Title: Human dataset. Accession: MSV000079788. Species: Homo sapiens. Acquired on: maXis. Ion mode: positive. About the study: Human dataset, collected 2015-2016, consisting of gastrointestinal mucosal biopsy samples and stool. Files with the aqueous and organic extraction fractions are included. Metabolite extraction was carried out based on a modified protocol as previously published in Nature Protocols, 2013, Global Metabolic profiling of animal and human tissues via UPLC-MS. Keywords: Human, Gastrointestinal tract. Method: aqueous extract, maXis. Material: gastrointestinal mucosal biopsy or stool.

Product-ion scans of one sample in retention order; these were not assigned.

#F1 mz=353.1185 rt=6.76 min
strong (>30%): 149.0252 195.0155 204.0195
medium (5-30%): 102.9953 130.0095 139.0144 177.0034 186.0092 209.0255 225.0463

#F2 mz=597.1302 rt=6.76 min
strong (>30%): 281.0522 299.0646 317.0740
medium (5-30%): 152.0596 207.0346 233.0144 251.0225 269.0339 300.0699 393.0586

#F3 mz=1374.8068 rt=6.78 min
strong (>30%): 110.0717 120.0811 129.1020 136.0767 152.0564 189.1207 200.1082 226.1158 284.1252 875.1223

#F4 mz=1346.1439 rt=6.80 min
strong (>30%): 110.0704 120.0808 129.1022 136.0747 152.0566 189.1245 284.1245 656.3477 656.5902 912.8259

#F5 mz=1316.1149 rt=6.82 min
strong (>30%): 120.0804 129.1024 136.0751 189.1229 284.1234
medium (5-30%): 110.0711 200.1029 226.1177 649.5923 912.4831

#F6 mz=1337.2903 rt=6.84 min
strong (>30%): 120.0809 129.1021 136.0746 143.1177 189.1226 219.1115 226.1203 249.1584 284.1268 684.8666

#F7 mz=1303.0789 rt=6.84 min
strong (>30%): 110.0705 120.0807 129.1035 136.0760 183.1485 189.1219 284.1237 731.1469
medium (5-30%): 204.0811 226.0814

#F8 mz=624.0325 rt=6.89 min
strong (>30%): 622.0294
medium (5-30%): 540.0055
weak (<5%): 393.9691 413.9757 415.9725 455.9860 475.9925 477.9894 558.0165 624.0327

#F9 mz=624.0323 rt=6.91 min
strong (>30%): 622.0301
medium (5-30%): 477.9880 540.0054
weak (<5%): 331.9527 393.9708 413.9754 455.9871 475.9928 558.0151 624.0323

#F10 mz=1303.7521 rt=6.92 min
strong (>30%): 120.0807 129.1021 136.0747 185.1284 240.1054 266.1570 284.1231 656.3455 656.5923 913.1302

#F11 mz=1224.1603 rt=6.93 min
strong (>30%): 110.0714 120.0799 129.1002 136.0746 189.1243 201.1256 284.1214
medium (5-30%): 191.1195 266.1623 596.3147

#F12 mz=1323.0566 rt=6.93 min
strong (>30%): 120.0816 129.1004 132.1061 284.1238 684.8687
medium (5-30%): 136.0745 189.1220 204.0830 226.1568 243.1144

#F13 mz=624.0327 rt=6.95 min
strong (>30%): 622.0300
medium (5-30%): 540.0058
weak (<5%): 393.9688 413.9764 415.9718 455.9868 475.9933 477.9888 558.0159 624.0329

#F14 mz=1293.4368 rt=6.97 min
strong (>30%): 229.0806 244.0924 246.1074 357.1394 470.2237
medium (5-30%): 120.0805 136.0761 216.0987 357.1753 571.2721

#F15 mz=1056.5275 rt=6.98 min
strong (>30%): 120.0793 129.1007 201.1230 227.1026 229.0839 235.1068 244.0914 246.1070 357.1423 470.2241

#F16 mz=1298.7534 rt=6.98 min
strong (>30%): 120.0822 129.1015 136.0750 201.1251 229.0807 244.0915 284.1237 357.1362 357.1769 470.2248

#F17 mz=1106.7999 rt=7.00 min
strong (>30%): 120.0794 129.1016 159.0900 213.0854 893.9902 894.4898
medium (5-30%): 136.0751 312.1588 808.9238 809.4283

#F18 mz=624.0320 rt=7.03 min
strong (>30%): 622.0297
medium (5-30%): 540.0052
weak (<5%): 393.9702 413.9738 455.9854 475.9942 477.9885 541.0076 558.0159 624.0318

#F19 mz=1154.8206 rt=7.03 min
strong (>30%): 110.0711 120.0798 129.1015 159.0913 284.1259
medium (5-30%): 130.1033 136.0767 213.0893 226.1171 897.5021

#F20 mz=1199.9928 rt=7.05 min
strong (>30%): 120.0806 129.1018 136.0759 159.0780 201.1203 244.0928 246.1077 357.1413 375.1320 470.2228

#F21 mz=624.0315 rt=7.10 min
strong (>30%): 622.0297
medium (5-30%): 477.9885 540.0049
weak (<5%): 331.9528 393.9701 455.9861 475.9919 541.0078 558.0159 624.0329

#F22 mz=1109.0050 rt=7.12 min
strong (>30%): 110.0711 120.0816 129.1025 136.0750 159.0909 201.1214 213.0876 267.1104 368.1537
medium (5-30%): 138.0543

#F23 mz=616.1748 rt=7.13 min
strong (>30%): 557.1617 616.1748
medium (5-30%): 558.1645
weak (<5%): 181.1034 298.3283 324.0358 498.1470 555.1670 556.1688 614.1818

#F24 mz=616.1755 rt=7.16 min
strong (>30%): 557.1630 616.1755
medium (5-30%): 558.1646 614.1799
weak (<5%): 498.1468 499.1478 543.1459 555.1689 556.1677 559.1663

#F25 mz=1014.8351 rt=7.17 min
strong (>30%): 120.0804 129.1007 136.0756 159.0905 226.1172 235.1059 263.1026 350.1450
medium (5-30%): 213.0882 227.1018

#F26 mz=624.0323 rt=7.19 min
strong (>30%): 622.0295
medium (5-30%): 477.9883 540.0052
weak (<5%): 393.9697 413.9762 415.9719 455.9872 475.9928 558.0148 624.0328

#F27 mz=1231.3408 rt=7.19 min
strong (>30%): 110.0703 120.0793 129.1008 138.0532 284.1225 571.1767 615.1661 616.1711 617.1779 1231.3398

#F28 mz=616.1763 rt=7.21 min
strong (>30%): 557.1628 616.1764
medium (5-30%): 558.1647 614.1790
weak (<5%): 498.1487 499.1552 543.1439 555.1674 556.1685 559.1671

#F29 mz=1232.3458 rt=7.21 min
strong (>30%): 615.1657 616.1708
medium (5-30%): 120.0794 129.1023 498.1482 571.1796 572.1860 617.1757 656.3499 1232.3458

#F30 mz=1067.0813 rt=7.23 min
strong (>30%): 110.0684 129.1017 136.0732 159.0911 616.1733 617.1776
medium (5-30%): 132.0786 187.0676 226.1194 256.1285

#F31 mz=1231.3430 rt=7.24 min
strong (>30%): 615.1660 616.1707
medium (5-30%): 120.0802 129.1013 498.1442 571.1790 572.1773 617.1756 1229.3494 1231.3425

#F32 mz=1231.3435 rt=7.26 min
strong (>30%): 615.1667 616.1719 1231.3485
medium (5-30%): 120.0812 129.1026 571.1770 572.1801 597.1588 613.1720 617.1752

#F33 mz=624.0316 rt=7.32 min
strong (>30%): 622.0292
medium (5-30%): 540.0049
weak (<5%): 393.9691 415.9712 455.9862 475.9923 477.9883 541.0060 558.0161 624.0327

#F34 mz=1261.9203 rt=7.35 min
strong (>30%): 129.1025 183.1491 204.1325 314.1148 315.1268 326.1699 454.2285 616.1761 741.3199 907.4851

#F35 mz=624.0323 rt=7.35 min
strong (>30%): 622.0296
medium (5-30%): 540.0056
weak (<5%): 393.9701 413.9763 415.9704 455.9853 475.9920 477.9880 558.0156 624.0328

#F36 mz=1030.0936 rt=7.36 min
strong (>30%): 120.0799 129.1018 136.0749 159.0912 211.1426 240.1320 369.1770 616.1752 617.1793 675.6804

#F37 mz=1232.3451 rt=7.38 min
strong (>30%): 615.1682 616.1724
medium (5-30%): 129.1019 132.1034 136.0741 143.1164 571.1730 613.1643 617.1772 1232.3522

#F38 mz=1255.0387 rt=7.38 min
strong (>30%): 120.0796 129.1021 136.0735 143.1165 185.1246 191.1145 244.0902 616.1746 617.1760 875.4767

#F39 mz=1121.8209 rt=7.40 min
strong (>30%): 120.0804 129.1023 136.0754 204.1341 315.1284 326.1699 454.2278 525.2659 794.4018 907.4848

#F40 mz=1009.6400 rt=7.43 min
strong (>30%): 120.0807 129.1021 136.0754 183.1480 204.1340 244.0929 314.1162 315.1278 326.1712 794.4003

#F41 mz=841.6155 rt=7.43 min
strong (>30%): 120.0797 129.1020 136.0751
medium (5-30%): 143.1169 183.1498 284.1959 315.1297 326.1713 454.2286 794.3989

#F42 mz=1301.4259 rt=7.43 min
strong (>30%): 120.0805 136.0737 185.1273 282.1430 317.2162 498.2168 516.2288 616.1785 629.3107 632.3711

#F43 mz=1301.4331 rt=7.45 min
strong (>30%): 120.0804 129.1007 204.1346 272.1605 282.1443 300.1535 369.1761 498.2201 616.1786 629.3144

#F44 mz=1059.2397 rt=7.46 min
strong (>30%): 129.1012 136.0741 200.1033 200.1373 257.1219 258.1097 399.2040 616.1700 651.9930 652.3284

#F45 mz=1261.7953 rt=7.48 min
strong (>30%): 136.0755 204.1338 314.1162 315.1278 326.1703 454.2271 794.4005 795.4066 907.4881 1020.5712

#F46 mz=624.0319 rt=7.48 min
strong (>30%): 622.0293
medium (5-30%): 477.9882 540.0051
weak (<5%): 331.9525 393.9686 415.9701 455.9859 475.9934 558.0145 624.0316

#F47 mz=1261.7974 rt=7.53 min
strong (>30%): 120.0798 129.1011 136.0755 204.1336 314.1139 315.1278 326.1701 454.2292 794.3996 1091.6031

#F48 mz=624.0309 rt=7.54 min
strong (>30%): 622.0294
medium (5-30%): 477.9890 540.0060
weak (<5%): 393.9702 413.9735 415.9704 455.9856 475.9933 558.0159 624.0335

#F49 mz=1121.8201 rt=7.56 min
strong (>30%): 120.0797 129.1011 136.0751 204.1342 244.0929 315.1295 326.1716 454.2287 794.4080 907.4805

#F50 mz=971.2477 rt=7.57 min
strong (>30%): 120.0800 129.1017 136.0748 200.1031 244.0921 271.1388 328.1607 652.3322 675.6785 676.0148

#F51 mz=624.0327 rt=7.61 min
strong (>30%): 622.0296
medium (5-30%): 540.0051
weak (<5%): 331.9529 393.9695 415.9704 455.9868 475.9933 477.9884 558.0164 624.0331

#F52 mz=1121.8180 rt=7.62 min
strong (>30%): 120.0805 129.1013 136.0740 183.1459 204.1331 244.0921 315.1291 326.1694 794.4029 907.4753

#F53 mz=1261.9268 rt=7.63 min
strong (>30%): 120.0802 136.0756 183.1476 313.1848 314.1165 326.1703 388.2560 454.2280 794.4054 1021.5695

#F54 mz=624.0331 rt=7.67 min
strong (>30%): 622.0296
medium (5-30%): 477.9886 540.0054
weak (<5%): 393.9689 415.9719 455.9873 475.9931 541.0079 558.0145 624.0326

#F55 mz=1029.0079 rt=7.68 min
strong (>30%): 110.0699 120.0799 129.1014 136.0746 159.0912 200.1381 211.1445 258.1439 343.1565 480.2056

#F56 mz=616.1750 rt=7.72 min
strong (>30%): 557.1620 616.1748
medium (5-30%): 555.1638 558.1644 614.1802
weak (<5%): 498.1462 499.1557 544.1458 556.1678 559.1713

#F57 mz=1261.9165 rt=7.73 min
strong (>30%): 120.0795 129.1024 136.0734 183.1483 204.1342 242.1444 314.1180 326.1746 429.1753 741.3194

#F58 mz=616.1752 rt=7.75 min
strong (>30%): 557.1619 616.1755
medium (5-30%): 558.1642 614.1763
weak (<5%): 475.9921 498.1457 540.0044 555.1653 556.1691 559.1638

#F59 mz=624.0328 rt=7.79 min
strong (>30%): 622.0296
medium (5-30%): 477.9887 540.0045
weak (<5%): 393.9696 413.9761 415.9701 455.9868 475.9929 558.0144 624.0307

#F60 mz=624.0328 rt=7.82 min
strong (>30%): 622.0294
medium (5-30%): 540.0048
weak (<5%): 331.9525 393.9690 413.9761 455.9868 475.9926 477.9882 558.0159 624.0308
